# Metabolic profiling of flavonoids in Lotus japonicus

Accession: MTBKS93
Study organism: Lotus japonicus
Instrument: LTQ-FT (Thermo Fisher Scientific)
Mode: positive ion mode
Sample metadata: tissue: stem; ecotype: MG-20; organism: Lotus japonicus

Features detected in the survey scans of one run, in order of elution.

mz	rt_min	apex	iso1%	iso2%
1280.5580	44.69	1.9e4	115	-
1315.5021	44.69	1.9e4	-	-
549.7672	44.69	1.9e4	-	-
1266.6004	44.69	1.5e4	-	-
651.2733	44.69	1.4e4	-	-
557.7557	44.69	1.4e4	74	-
421.1999	44.69	1.1e4	-	-
1212.5154	44.69	1.1e4	84	-
685.4002	44.69	1.0e4	-	-
1303.5293	44.69	9.5e3	109	-
1288.0390	44.69	9.3e3	-	-
1272.5199	44.69	8.3e3	108	-
549.7544	44.69	7.7e3	-	-
252.5165	44.69	7.4e3	-	-
1288.5434	44.70	2.7e4	122	-
1295.5426	44.70	2.6e4	25	-
923.4993	44.70	2.4e4	52	-
1270.0973	44.70	2.4e4	125	-
686.7554	44.70	2.3e4	59	-
633.3019	44.70	1.8e4	-	-
937.4804	44.70	1.5e4	-	-
421.1942	44.70	1.3e4	-	-
682.2606	44.70	1.2e4	-	-
664.0220	44.70	1.0e4	-	-
660.0274	44.70	9.5e3	-	-
641.7847	44.70	9.3e3	-	-
1292.9870	44.70	8.8e3	101	-
1207.5169	44.70	8.1e3	-	-
315.4015	44.70	8.1e3	-	-
478.9866	44.70	7.6e3	-	-
309.9976	44.72	2.3e4	-	-
1274.5823	44.72	1.7e4	-	-
551.2730	44.72	1.4e4	-	-
468.2351	44.72	1.1e4	-	-
854.7104	44.72	1.0e4	79	-
1290.5475	44.72	9.0e3	-	-
631.0335	44.72	8.5e3	-	-
1211.5132	44.72	8.3e3	-	-
1325.4964	44.74	3.1e4	70	70
755.4001	44.74	2.6e4	-	-
549.7717	44.74	1.5e4	-	-
453.3363	44.74	1.4e4	-	-
1324.6240	44.74	1.4e4	45	-
317.8262	44.74	1.1e4	57	-
863.3656	44.74	1.0e4	-	-
395.7116	44.74	8.8e3	-	-
476.7314	44.75	2.7e4	41	-
1181.0599	44.75	2.3e4	102	-
317.8289	44.75	1.2e4	52	-
1316.5067	44.75	1.2e4	-	-
1292.5980	44.75	1.1e4	129	-
975.4556	44.75	1.0e4	-	-
549.7593	44.75	8.4e3	-	-
1243.5735	44.75	7.9e3	-	-
1245.5880	44.75	7.6e3	-	-
935.4632	44.77	3.0e4	53	-
1262.0295	44.77	2.3e4	35	-
631.0444	44.77	1.5e4	-	-
388.7215	44.77	1.2e4	48	-
579.3678	44.77	1.1e4	-	-
938.4829	44.77	1.0e4	-	-
317.8228	44.77	9.8e3	-	-
854.0408	44.77	9.8e3	-	-
631.3193	44.77	9.2e3	-	-
421.1947	44.77	8.5e3	-	-
943.5249	44.77	8.2e3	-	-
862.3659	44.77	7.7e3	-	-
1320.0017	44.77	7.3e3	-	-
1323.6193	44.78	2.3e4	-	-
1085.5154	44.78	2.3e4	57	-
1266.0695	44.78	1.0e4	-	-
235.1803	44.80	3.0e4	26	-
623.7855	44.80	1.6e4	-	-
1299.5349	44.80	1.2e4	81	-
1286.5363	44.81	1.1e4	-	-
312.1446	44.81	9.7e3	-	-
379.0384	44.81	7.9e3	-	-
1254.5764	44.81	7.5e3	143	-
249.2059	44.83	2.3e4	-	-
308.0005	44.83	2.3e4	-	-
727.2811	44.83	1.2e4	-	-
467.1913	44.83	7.4e3	-	-
1107.5579	44.85	1.4e4	50	-
1269.5506	44.85	1.0e4	-	-
235.1804	44.86	2.5e4	-	-
635.2789	44.86	9.2e3	124	-
1017.2676	44.86	7.5e3	-	-
472.6698	44.88	1.3e4	44	-
490.1882	44.88	8.5e3	54	-
985.3304	44.89	2.7e4	62	18
1025.2620	44.89	1.2e4	61	53
647.2711	44.89	1.1e4	-	-
649.2865	44.91	1.4e4	43	-
795.3444	44.94	2.8e4	48	-
1309.6046	44.94	2.2e4	75	25
929.5096	44.94	1.8e4	48	-
975.3479	44.94	7.4e3	41	-
457.2068	44.98	1.2e4	24	-
308.0005	45.01	1.8e4	-	-
749.1898	45.05	1.5e4	-	-
363.6046	45.06	8.8e3	27	-
744.2345	45.08	2.9e4	30	10
479.1887	45.08	9.0e3	-	-
1251.6361	45.09	2.8e4	65	31
943.5256	45.09	1.1e4	57	-
870.3594	45.09	9.9e3	-	-
672.1330	45.09	8.9e3	-	-
777.4420	45.11	2.8e4	46	-
655.2452	45.11	1.1e4	60	-
476.7386	45.11	1.0e4	78	-
405.2079	45.11	8.1e3	-	-
726.2970	45.11	7.5e3	41	-
953.4415	45.13	1.8e4	47	14
1085.5158	45.13	1.8e4	55	-
635.2794	45.13	1.7e4	72	-
643.2618	45.13	1.5e4	48	-
759.4312	45.13	9.5e3	48	-
935.4633	45.13	8.4e3	62	-
271.1878	45.15	3.0e4	18	-
1269.5502	45.15	1.9e4	58	23
791.4211	45.15	1.5e4	52	-
623.7860	45.15	1.5e4	-	-
476.7378	45.15	1.2e4	65	-
651.2476	45.15	8.5e3	68	-
304.6422	45.15	7.6e3	-	-
474.2333	45.18	1.6e4	-	-
376.0332	45.21	7.4e3	-	-
814.4661	45.23	2.8e4	31	-
249.2059	45.23	2.3e4	16	-
472.7470	45.23	1.6e4	50	-
1053.4231	45.23	1.5e4	55	50
611.2873	45.23	1.2e4	-	-
315.1727	45.23	7.8e3	47	-
526.2185	45.25	1.2e4	33	43
631.2761	45.25	1.2e4	-	-
829.2915	45.25	7.7e3	-	-
315.1700	45.25	7.3e3	50	-
1323.6202	45.26	1.6e4	86	39
712.3226	45.26	8.0e3	67	-
271.1878	45.28	2.8e4	-	-
377.0413	45.31	7.8e3	-	-
308.0005	45.33	2.0e4	-	-
558.2667	45.34	2.5e4	65	-
1092.5934	45.34	2.0e4	48	20
690.3331	45.34	9.6e3	-	-
512.7430	45.34	8.7e3	-	-
1097.5485	45.34	8.4e3	39	-
235.1803	45.36	2.6e4	19	-
719.2906	45.36	2.0e4	37	-
1075.3429	45.36	1.6e4	-	-
795.4523	45.36	1.6e4	39	-
946.0062	45.36	1.3e4	31	-
754.3277	45.36	1.0e4	44	-
783.4521	45.36	9.9e3	45	-
439.3569	45.36	9.4e3	-	-
1115.4816	45.36	7.8e3	51	-
765.4420	45.36	7.5e3	-	-
309.9976	45.41	2.0e4	-	-
1105.5774	45.51	9.3e3	-	-
271.1878	45.54	3.1e4	16	-
309.9976	45.56	1.7e4	-	-
408.2228	45.56	1.1e4	-	-
663.2659	45.58	2.1e4	39	-
1121.5706	45.58	8.8e3	70	-
610.7776	45.58	8.8e3	59	-
973.4996	45.60	2.5e4	65	-
1128.3904	45.60	2.4e4	70	-
308.0005	45.60	1.8e4	-	-
1324.6518	45.60	1.1e4	63	32
1243.5338	45.60	9.1e3	65	-
1096.3644	45.60	8.7e3	62	-
791.2758	45.61	1.4e4	42	-
1061.3278	45.61	1.3e4	62	-
1076.3463	45.61	9.4e3	-	-
1133.3454	45.63	1.0e4	72	-
826.3123	45.63	1.0e4	37	-
1091.5626	45.63	8.1e3	70	-
897.2804	45.65	1.0e4	54	-
1093.3541	45.65	8.6e3	60	-
1119.5572	45.66	3.0e4	65	-
1273.5811	45.66	2.2e4	66	29
645.2773	45.66	9.4e3	74	-
455.3519	45.66	8.5e3	41	-
811.4476	45.68	8.9e3	46	-
1177.5633	45.68	8.9e3	67	-
377.0414	45.69	8.0e3	-	-
1207.5385	45.71	2.8e4	59	21
309.9976	45.71	1.8e4	19	-
885.3533	45.71	1.2e4	48	-
920.3902	45.73	9.9e3	37	-
304.6407	45.73	9.8e3	37	-
1193.5568	45.73	9.0e3	53	-
405.2082	45.73	8.2e3	-	-
533.1316	45.74	1.1e4	-	-
479.2122	45.77	2.3e4	27	-
543.1226	45.77	8.5e3	-	-
235.1803	45.79	2.6e4	-	-
501.1940	45.79	2.3e4	24	-
308.0004	45.79	1.9e4	-	-
541.1256	45.79	1.9e4	-	-
461.2016	45.81	2.5e4	20	-
759.2829	45.81	2.5e4	37	-
625.8012	45.81	1.4e4	68	-
309.9976	45.82	1.9e4	-	-
685.4003	45.82	1.6e4	33	-
875.3146	45.82	9.0e3	-	-
1092.5937	45.84	1.6e4	76	23
930.4687	45.84	1.2e4	-	-
1099.5311	45.86	8.3e3	53	-
1097.5492	45.86	7.9e3	53	-
1337.6356	45.86	7.4e3	106	-
937.4784	45.87	3.1e4	50	16
870.3595	45.87	2.1e4	33	-
1245.5335	45.87	7.6e3	36	38
249.2058	45.89	2.0e4	20	-
927.2908	45.89	1.6e4	55	-
962.3281	45.89	8.6e3	46	-
1267.5705	45.89	8.2e3	68	-
771.4005	45.94	1.0e4	46	-
1237.5831	45.96	1.6e4	74	26
753.3898	45.97	8.2e3	44	-
308.0005	46.01	1.7e4	-	-
304.6409	46.01	9.4e3	33	-
1231.5724	46.02	1.4e4	63	-
405.2078	46.02	7.8e3	-	-
1075.4949	46.11	8.6e3	53	-
376.0331	46.13	7.4e3	-	-
1015.3873	46.13	7.4e3	48	-
550.2700	46.14	1.6e4	-	-
597.3785	46.14	1.2e4	45	-
773.4107	46.14	1.0e4	-	-
935.4633	46.14	8.4e3	57	-
937.4791	46.16	1.7e4	57	-
674.7979	46.16	1.7e4	-	-
476.7376	46.16	1.2e4	61	-
615.3891	46.16	8.9e3	51	-
761.4472	46.16	8.6e3	44	-
1323.4972	46.16	8.0e3	102	74
791.4209	46.17	2.2e4	51	-
308.0005	46.17	1.9e4	-	-
1039.4736	46.17	1.1e4	-	-
235.1803	46.21	2.6e4	11	-
452.1915	46.21	2.5e4	22	-
932.3178	46.21	1.1e4	52	-
674.2964	46.23	2.5e4	28	-
897.2807	46.23	2.1e4	56	-
870.3598	46.23	9.2e3	-	-
1040.4775	46.23	7.4e3	-	-
378.0302	46.23	7.3e3	-	-
1105.5766	46.24	1.4e4	42	-
249.2059	46.26	2.4e4	13	-
309.9977	46.26	2.2e4	-	-
658.2554	46.26	2.1e4	31	-
1105.5411	46.26	1.8e4	56	-
315.8992	46.26	1.2e4	-	-
653.2779	46.26	8.8e3	-	-
650.2694	46.27	2.3e4	64	-
630.7825	46.27	2.2e4	-	-
315.6501	46.27	1.7e4	29	-
420.5359	46.27	9.9e3	63	-
420.5310	46.27	9.3e3	67	-
673.2720	46.27	8.2e3	66	-
315.8963	46.27	7.7e3	-	-
1407.6430	46.27	7.7e3	70	-
315.6483	46.29	2.3e4	22	-
662.2525	46.29	2.1e4	59	-
685.2555	46.29	1.7e4	71	-
558.2668	46.29	1.6e4	54	-
315.6458	46.29	1.2e4	42	-
550.7711	46.29	1.2e4	44	-
420.5259	46.29	8.7e3	72	-
1272.5753	46.29	8.4e3	233	-
271.1878	46.31	3.1e4	19	-
681.2582	46.31	1.3e4	72	-
663.2501	46.31	1.1e4	79	-
1270.5985	46.31	7.5e3	-	-
642.2868	46.32	3.0e4	63	-
658.7573	46.32	1.4e4	-	-
405.2082	46.37	7.4e3	26	-
308.0005	46.39	1.9e4	-	-
945.5046	46.42	7.9e3	40	-
989.3429	46.47	1.2e4	59	22
553.1914	46.49	1.5e4	26	-
1245.5882	46.53	1.2e4	62	-
1229.5533	46.53	7.5e3	64	-
1193.5570	46.59	1.9e4	60	32
309.9976	46.61	2.2e4	-	-
944.5286	46.63	9.5e3	-	-
771.4005	46.66	1.4e4	51	-
1165.5412	46.66	8.3e3	-	-
943.5252	46.67	1.9e4	-	-
683.3845	46.67	1.2e4	35	-
217.1023	46.67	8.4e3	22	-
786.4115	46.67	7.7e3	-	-
308.0005	46.71	2.0e4	22	-
705.2218	46.71	1.7e4	37	-
717.2107	46.71	1.5e4	42	-
325.6486	46.71	1.4e4	33	-
326.1534	46.71	9.8e3	-	-
217.1029	46.71	9.4e3	20	-
689.2492	46.71	7.8e3	-	-
235.1803	46.73	2.9e4	-	-
563.1029	46.73	1.7e4	32	-
810.3910	46.73	1.3e4	-	-
1166.5440	46.73	9.5e3	-	-
953.4732	46.74	2.2e4	51	-
1119.5575	46.76	1.8e4	54	19
1251.5990	46.79	1.5e4	67	31
1091.5624	46.79	1.3e4	48	-
304.6418	46.79	7.8e3	-	-
957.5039	46.81	1.1e4	59	-
533.0924	46.83	1.1e4	46	-
1193.5572	46.84	1.8e4	61	23
1249.6199	46.89	1.1e4	71	-
989.3430	46.91	1.3e4	51	20
670.2339	46.91	9.7e3	-	-
405.2080	46.91	8.3e3	-	-
930.4687	46.93	1.4e4	42	-
494.1769	46.93	1.1e4	-	-
249.2059	46.94	2.0e4	-	-
309.9975	46.94	1.8e4	-	-
1018.3905	46.94	7.7e3	50	-
983.3533	46.96	1.1e4	62	-
803.2879	46.96	8.9e3	-	-
1237.5826	46.98	9.6e3	58	-
309.9976	47.01	2.0e4	-	-
620.2183	47.01	7.5e3	-	-
1001.0714	47.05	1.4e4	128	-
776.3328	47.06	8.4e3	-	-
271.1878	47.09	3.0e4	-	-
1091.5618	47.11	9.5e3	65	-
666.3328	47.13	1.0e4	36	-
308.0005	47.15	1.9e4	-	-
1119.5568	47.15	1.6e4	61	26
405.2076	47.15	8.3e3	-	-
249.2059	47.18	2.0e4	-	-
1115.5255	47.23	1.4e4	71	29
827.4420	47.26	1.0e4	-	-
1029.3354	47.29	1.9e4	46	-
1105.5414	47.29	1.3e4	67	40
1091.3381	47.29	1.1e4	56	-
235.1803	47.33	2.5e4	-	-
249.2059	47.33	2.2e4	-	-
959.5198	47.36	7.5e3	54	-
309.9976	47.41	2.0e4	-	-
642.2389	47.41	1.1e4	34	-
614.2804	47.55	1.1e4	25	-
374.1920	47.57	8.6e3	-	-
771.4004	47.58	2.1e4	33	-
638.2076	47.58	1.2e4	29	-
533.0925	47.58	8.3e3	-	-
271.1878	47.62	3.2e4	-	-
1006.3901	47.62	1.9e4	56	18
308.0003	47.62	1.8e4	-	-
621.1812	47.62	1.2e4	26	-
971.3533	47.63	2.9e4	58	14
649.2865	47.65	1.6e4	32	-
854.4368	47.67	7.8e3	-	-
271.1877	47.70	2.8e4	19	-
304.6419	47.73	7.4e3	-	-
308.0005	47.75	1.9e4	-	-
674.3379	47.78	1.0e4	-	-
309.9975	47.80	2.0e4	-	-
1101.6516	47.82	7.3e3	-	-
602.2593	47.87	1.4e4	37	-
549.2117	47.87	1.3e4	30	-
567.2222	47.87	9.8e3	27	-
845.2832	47.90	1.0e4	54	-
271.1847	47.90	7.5e3	-	-
840.3277	47.92	2.7e4	49	15
1191.4386	47.92	7.3e3	-	-
953.4729	47.95	9.8e3	44	-
235.1803	47.97	2.6e4	22	-
665.2812	48.00	1.0e4	-	-
309.9975	48.03	1.7e4	-	-
465.1754	48.08	1.8e4	-	-
1245.5887	48.12	1.1e4	62	32
803.2883	48.13	8.5e3	61	-
304.6406	48.15	9.9e3	-	-
405.2079	48.15	8.6e3	25	-
763.2073	48.17	9.8e3	44	-
249.2058	48.22	1.9e4	-	-
1249.6197	48.24	1.1e4	68	-
235.1803	48.25	2.5e4	18	-
517.1241	48.25	9.5e3	-	-
309.9975	48.27	2.0e4	-	-
235.1804	48.28	2.5e4	18	-
663.3021	48.28	1.5e4	38	-
420.1645	48.30	9.2e3	48	-
249.2058	48.32	1.9e4	-	-
885.2144	48.32	1.4e4	40	46
402.6460	48.32	1.3e4	41	-
877.2205	48.32	9.4e3	43	-
258.5671	48.33	9.2e3	-	-
712.2557	48.33	8.8e3	56	-
258.5686	48.33	7.9e3	-	-
775.2799	48.33	7.8e3	39	-
539.1158	48.35	1.2e4	39	-
620.0736	48.35	8.1e3	-	-
249.2058	48.42	2.1e4	-	-
